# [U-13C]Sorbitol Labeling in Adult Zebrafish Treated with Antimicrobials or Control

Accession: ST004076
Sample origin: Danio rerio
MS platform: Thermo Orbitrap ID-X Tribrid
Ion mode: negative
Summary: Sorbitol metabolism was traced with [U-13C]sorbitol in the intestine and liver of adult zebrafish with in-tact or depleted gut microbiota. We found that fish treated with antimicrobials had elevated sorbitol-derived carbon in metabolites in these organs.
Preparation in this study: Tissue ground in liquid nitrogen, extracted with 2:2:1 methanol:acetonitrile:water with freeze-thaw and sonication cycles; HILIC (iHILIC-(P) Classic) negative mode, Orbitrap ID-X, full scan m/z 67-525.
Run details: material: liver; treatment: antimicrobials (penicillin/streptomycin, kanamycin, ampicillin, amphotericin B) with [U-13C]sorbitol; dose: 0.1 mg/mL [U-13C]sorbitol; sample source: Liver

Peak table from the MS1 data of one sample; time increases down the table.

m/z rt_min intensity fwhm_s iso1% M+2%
297.076 3.14 3.5e3 11 - -
166.054 3.14 3.2e3 10 - -
109.041 3.14 2.7e3 13 - -
114.936 3.15 7.9e3 8 - -
88.004 3.15 4.8e3 105 - -
111.020 3.16 3.9e3 3 - -
98.025 3.16 2.5e3 10 - -
71.014 3.16 2.5e3 8 - -
166.054 3.17 3.2e3 7 - -
173.045 3.17 2.7e3 10 - -
177.022 3.18 4.3e3 9 - -
147.030 3.18 3.9e3 27 - -
124.984 3.19 3.6e3 39 - -
156.004 3.19 2.7e3 5 - -
141.020 3.20 9.0e3 30 - -
146.969 3.20 3.9e3 50 - -
155.005 3.20 3.1e3 28 - -
173.423 3.21 3.0e3 17 - -
146.968 3.22 4.0e3 53 - -
174.956 3.22 2.5e3 22 - -
93.046 3.23 1.0e4 8 - -
200.031 3.23 3.9e3 8 - -
95.025 3.23 3.8e3 28 - -
114.936 3.24 8.4e3 5 - -
147.030 3.24 3.2e3 6 - -
127.003 3.24 3.1e3 8 - -
111.020 3.25 2.9e3 5 - -
145.014 3.26 2.4e4 8 4 -
142.051 3.26 7.0e3 10 - -
138.039 3.26 4.7e3 10 - -
87.045 3.26 3.4e3 7 - -
150.889 3.27 3.2e3 28 - -
266.089 3.28 7.5e3 11 - -
135.045 3.28 3.1e3 18 - -
114.936 3.30 8.6e3 5 - -
99.009 3.30 7.5e3 12 - -
302.066 3.31 6.8e3 10 16 45
134.895 3.32 2.9e4 25 - -
136.892 3.32 6.7e3 28 - -
172.958 3.32 4.5e3 75 - -
231.943 3.32 3.1e3 61 - -
326.111 3.33 6.6e4 10 9 1
329.085 3.33 1.9e4 10 10 -
161.045 3.33 4.2e3 18 - -
197.043 3.34 6.5e3 13 - -
99.009 3.35 6.4e3 4 - -
151.061 3.36 1.6e4 8 8 -
135.050 3.36 2.5e3 8 - -
87.045 3.37 5.8e3 20 - -
114.936 3.38 8.2e3 4 - -
119.947 3.39 1.2e4 92 - -
155.005 3.39 2.5e3 34 - -
99.006 3.40 3.7e3 55 - -
76.970 3.41 7.5e3 34 - -
115.042 3.42 3.0e3 5 - -
97.029 3.42 2.8e3 14 - -
99.009 3.44 8.7e3 5 - -
112.052 3.46 3.9e4 17 2 -
110.976 3.48 4.4e4 5 - -
141.020 3.49 8.1e3 41 - -
115.042 3.49 4.2e3 8 - -
102.056 3.49 3.4e3 4 - -
138.056 3.49 3.0e3 8 - -
151.043 3.50 5.7e3 19 - -
166.054 3.50 3.6e3 19 - -
147.030 3.52 3.5e3 12 - -
99.009 3.53 7.0e3 2 - -
141.021 3.53 5.0e3 3 - -
114.936 3.54 7.4e3 4 - -
82.041 3.55 2.8e3 8 - -
191.107 3.56 3.6e3 71 - -
117.020 3.57 3.4e3 7 - -
98.025 3.58 5.1e3 28 - -
114.936 3.62 7.8e3 5 - -
135.895 3.62 2.5e3 16 - -
172.098 3.63 5.6e3 10 - -
174.956 3.63 3.3e3 9 - -
180.031 3.65 2.5e3 6 - -
94.981 3.66 6.3e4 9 - -
114.936 3.66 8.8e3 4 - -
147.030 3.66 3.3e3 11 - -
303.084 3.67 6.2e4 8 7 2
279.039 3.67 4.5e4 9 6 22
111.020 3.67 1.4e4 14 - -
325.065 3.67 3.0e3 10 - -
144.012 3.67 2.7e3 10 - -
111.020 3.68 1.2e4 5 - -
145.050 3.70 5.1e3 14 - -
185.009 3.72 4.2e3 8 - -
147.030 3.72 3.5e3 2 - -
173.423 3.73 3.1e3 11 - -
131.071 3.74 1.2e4 10 5 -
122.025 3.74 2.9e3 34 - -
147.030 3.75 4.2e3 4 - -
169.011 3.77 2.8e3 8 - -
251.078 3.78 3.1e3 11 - -
114.936 3.80 7.6e3 9 - -
166.054 3.80 3.1e3 2 - -
147.030 3.81 4.0e3 19 - -
76.970 3.81 3.8e3 4 - -
121.031 3.86 3.8e3 11 - -
117.056 3.86 2.9e3 7 - -
99.008 3.88 2.9e3 2 - -
113.989 3.89 3.3e3 45 - -
113.024 3.89 3.0e3 15 - -
173.082 3.90 1.8e4 11 - -
141.019 3.90 1.2e4 7 - -
141.020 3.90 1.0e4 34 - -
146.969 3.90 4.6e3 11 - -
155.005 3.90 3.2e3 26 - -
155.005 3.91 4.0e3 8 - -
92.025 3.92 3.8e3 11 - -
157.050 3.92 3.7e3 15 - -
114.936 3.93 8.2e3 8 - -
151.043 3.93 5.8e3 21 - -
128.010 3.93 2.6e3 7 - -
110.036 3.93 2.6e3 21 - -
131.035 3.95 5.8e3 24 - -
173.423 3.95 2.9e3 21 - -
87.004 3.95 2.4e3 5 - -
171.114 3.99 3.2e3 15 - -
76.970 3.99 3.0e3 4 - -
263.023 3.99 2.6e3 8 - -
114.936 4.01 6.5e3 4 - -
142.998 4.01 2.6e3 5 - -
156.005 4.03 2.9e3 13 - -
253.092 4.03 2.5e3 11 - -
73.030 4.04 4.5e4 5 - -
109.041 4.04 2.8e3 7 - -
99.009 4.05 9.8e3 12 - -
124.041 4.06 3.0e3 4 - -
114.936 4.09 6.7e3 8 - -
226.996 4.10 5.3e4 20 - -
228.993 4.10 1.2e4 22 - -
141.014 4.10 2.8e3 14 - -
111.020 4.11 4.9e3 50 - -
147.030 4.11 3.5e3 4 - -
111.009 4.12 5.0e3 65 - -
121.031 4.13 4.5e3 28 - -
155.005 4.13 2.9e3 7 - -
141.019 4.14 9.3e3 10 - -
102.056 4.14 5.5e3 13 - -
156.998 4.14 4.4e3 21 - -
146.969 4.14 4.4e3 10 - -
155.005 4.14 3.4e3 14 - -
166.054 4.15 3.4e3 23 - -
208.985 4.15 3.2e3 29 - -
143.021 4.15 2.9e3 106 - -
150.889 4.17 3.4e3 11 - -
89.025 4.18 6.2e4 5 - -
118.993 4.18 1.2e4 53 - -
99.009 4.18 9.6e3 7 - -
136.991 4.20 2.4e3 5 - -
120.039 4.21 1.7e4 3 - -
128.035 4.24 1.4e4 16 - -
99.009 4.26 5.0e3 2 - -
126.905 4.26 4.6e3 8 - -
258.044 4.27 1.0e4 8 - -
316.921 4.27 6.1e3 14 - -
111.009 4.27 2.7e3 6 - -
343.086 4.28 4.5e3 7 23 -
254.022 4.29 2.7e3 10 - -
155.005 4.29 2.5e3 17 - -
143.991 4.30 1.4e4 19 - -
146.969 4.30 8.5e3 15 - -
273.076 4.30 5.4e3 11 - -
146.968 4.31 1.0e4 11 - -
147.030 4.31 3.5e3 19 - -
183.037 4.31 2.5e3 13 - -
102.056 4.31 2.4e3 3 - -
187.025 4.32 2.0e4 9 - -
161.913 4.32 1.7e4 11 - -
162.940 4.32 1.0e4 11 - -
114.936 4.32 7.4e3 13 - -
101.061 4.32 3.5e3 7 - -
356.172 4.32 3.1e3 20 - -
177.908 4.32 2.8e3 11 - -
225.926 4.33 1.1e4 13 - -
200.052 4.33 2.7e3 9 - -
209.949 4.34 6.5e4 11 7 8
112.999 4.34 7.7e3 28 - -
244.897 4.34 4.3e3 10 - -
243.899 4.34 4.3e3 11 - -
119.032 4.34 2.8e3 2 - -
254.023 4.35 2.5e3 15 - -
148.970 4.36 3.5e3 18 - -
231.943 4.37 1.8e4 15 - -
121.032 4.37 2.8e3 6 - -
147.066 4.38 1.0e4 16 - -
256.019 4.38 3.2e3 22 - -
82.041 4.40 3.1e3 11 - -
109.041 4.41 3.7e3 17 - -
114.936 4.42 7.1e3 4 - -
75.009 4.42 3.8e3 4 - -
173.424 4.42 2.9e3 10 - -
99.009 4.43 7.3e3 4 - -
126.031 4.44 2.8e3 25 - -
166.018 4.45 2.2e4 3 - -
201.025 4.45 3.1e3 48 - -
210.950 4.45 2.5e3 7 - -
